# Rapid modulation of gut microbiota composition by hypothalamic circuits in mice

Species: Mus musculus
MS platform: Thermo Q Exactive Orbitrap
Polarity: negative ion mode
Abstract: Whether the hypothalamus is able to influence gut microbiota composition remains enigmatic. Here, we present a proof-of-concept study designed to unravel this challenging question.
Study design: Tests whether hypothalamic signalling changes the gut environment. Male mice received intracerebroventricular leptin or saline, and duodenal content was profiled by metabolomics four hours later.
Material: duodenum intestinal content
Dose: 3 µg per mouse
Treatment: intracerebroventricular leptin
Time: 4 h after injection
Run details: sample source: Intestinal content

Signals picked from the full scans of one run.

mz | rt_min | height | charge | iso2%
91.0015 | 0.73 | 6.0e5 | - | -
91.0281 | 0.73 | 1.4e5 | - | -
183.0010 | 0.73 | 1.2e5 | - | -
183.0549 | 0.73 | 6.0e4 | - | -
82.9465 | 0.73 | 5.0e4 | - | -
102.0206 | 0.73 | 3.6e4 | - | -
120.0215 | 0.73 | 2.2e4 | - | -
177.0422 | 0.73 | 2.0e4 | - | -
389.2002 | 0.78 | 1.9e5 | - | -
293.1783 | 0.83 | 5.1e5 | - | -
309.1738 | 0.83 | 4.5e5 | - | -
565.2841 | 0.89 | 5.8e5 | - | -
383.3533 | 0.94 | 8.3e5 | - | -
375.1849 | 0.94 | 6.7e5 | - | -
279.2328 | 0.94 | 5.2e5 | - | -
401.2916 | 0.94 | 4.9e5 | - | -
375.2755 | 0.94 | 3.6e5 | - | -
377.1987 | 0.94 | 3.3e5 | - | -
391.1783 | 0.94 | 2.2e5 | - | -
363.1815 | 0.94 | 1.9e5 | - | -
293.2121 | 0.94 | 1.7e5 | - | -
325.2386 | 0.94 | 1.7e5 | 1 | -
255.2329 | 0.94 | 8.5e4 | - | -
412.3883 | 0.94 | 7.2e4 | - | -
283.2640 | 0.94 | 6.6e4 | - | -
349.1658 | 0.94 | 5.8e4 | - | -
349.2414 | 1.00 | 4.0e5 | - | -
117.0570 | 1.00 | 3.9e5 | - | -
361.2023 | 1.00 | 2.9e5 | - | -
158.0832 | 1.00 | 1.8e5 | - | -
79.9566 | 1.00 | 1.2e5 | - | -
159.0673 | 1.00 | 1.2e5 | - | -
151.0272 | 1.00 | 9.9e4 | - | -
365.1974 | 1.00 | 7.1e4 | - | -
407.2095 | 1.00 | 6.6e4 | - | -
91.0140 | 1.00 | 6.0e4 | - | -
79.9550 | 1.00 | 5.6e4 | - | -
135.9721 | 1.06 | 4.9e5 | - | -
510.2528 | 1.06 | 4.6e5 | - | -
96.0099 | 1.06 | 2.8e5 | - | -
323.1282 | 1.06 | 2.7e5 | - | -
342.2476 | 1.06 | 1.1e5 | - | -
556.3318 | 1.06 | 5.3e4 | - | -
219.0310 | 1.12 | 7.3e5 | - | -
315.0964 | 1.12 | 2.6e5 | - | -
139.0048 | 1.12 | 1.2e5 | - | -
484.2734 | 1.12 | 8.7e4 | - | -
416.2650 | 1.12 | 5.1e4 | - | -
84.9436 | 1.12 | 3.3e4 | - | -
315.1272 | 1.17 | 7.3e5 | - | -
141.9249 | 1.17 | 7.1e5 | - | -
138.0208 | 1.17 | 5.1e5 | - | -
185.0828 | 1.17 | 3.7e5 | - | -
121.0056 | 1.17 | 3.3e5 | - | -
61.9863 | 1.17 | 1.9e5 | - | -
132.0501 | 1.17 | 1.5e5 | - | -
280.0607 | 1.17 | 1.5e5 | - | -
137.0004 | 1.17 | 8.4e4 | - | -
140.0114 | 1.17 | 7.4e4 | - | -
136.0528 | 1.17 | 6.6e4 | - | -
69.0094 | 1.17 | 5.2e4 | - | -
107.9950 | 1.17 | 4.9e4 | - | -
168.0313 | 1.17 | 2.8e4 | - | -
148.0450 | 1.23 | 5.7e5 | - | -
355.3219 | 1.23 | 5.4e5 | - | -
381.3376 | 1.23 | 4.8e5 | - | -
281.0989 | 1.23 | 4.1e5 | - | -
327.2905 | 1.23 | 2.9e5 | - | -
233.1550 | 1.23 | 2.3e5 | - | -
126.9304 | 1.23 | 1.6e5 | - | -
118.0172 | 1.23 | 1.4e5 | - | -
109.0419 | 1.23 | 1.3e5 | - | -
171.0675 | 1.23 | 9.6e4 | - | -
88.0046 | 1.23 | 3.7e4 | - | -
218.9656 | 1.28 | 5.1e5 | - | -
134.0009 | 1.28 | 4.9e5 | - | -
101.0255 | 1.28 | 2.5e5 | - | -
140.9874 | 1.28 | 2.1e5 | - | -
345.1710 | 1.28 | 1.9e5 | - | -
79.9577 | 1.28 | 1.8e5 | - | -
220.9630 | 1.28 | 1.8e5 | - | -
126.9063 | 1.28 | 1.2e5 | - | -
287.0357 | 1.34 | 7.3e5 | - | -
377.1579 | 1.34 | 6.9e5 | - | -
143.0361 | 1.34 | 5.1e5 | - | -
283.1549 | 1.34 | 5.0e5 | - | -
137.0255 | 1.34 | 5.0e5 | - | -
201.1139 | 1.34 | 4.9e5 | - | -
235.0649 | 1.34 | 4.5e5 | - | -
387.2391 | 1.34 | 4.5e5 | - | -
185.1191 | 1.34 | 3.8e5 | - | -
371.2442 | 1.34 | 3.3e5 | - | -
159.0674 | 1.34 | 3.2e5 | - | -
113.0257 | 1.34 | 2.7e5 | - | -
369.2284 | 1.34 | 1.9e5 | - | -
351.2181 | 1.34 | 1.3e5 | - | -
495.3325 | 1.34 | 1.1e5 | - | -
333.1694 | 1.34 | 9.0e4 | - | -
381.1920 | 1.34 | 7.4e4 | - | -
297.1707 | 1.34 | 7.1e4 | - | -
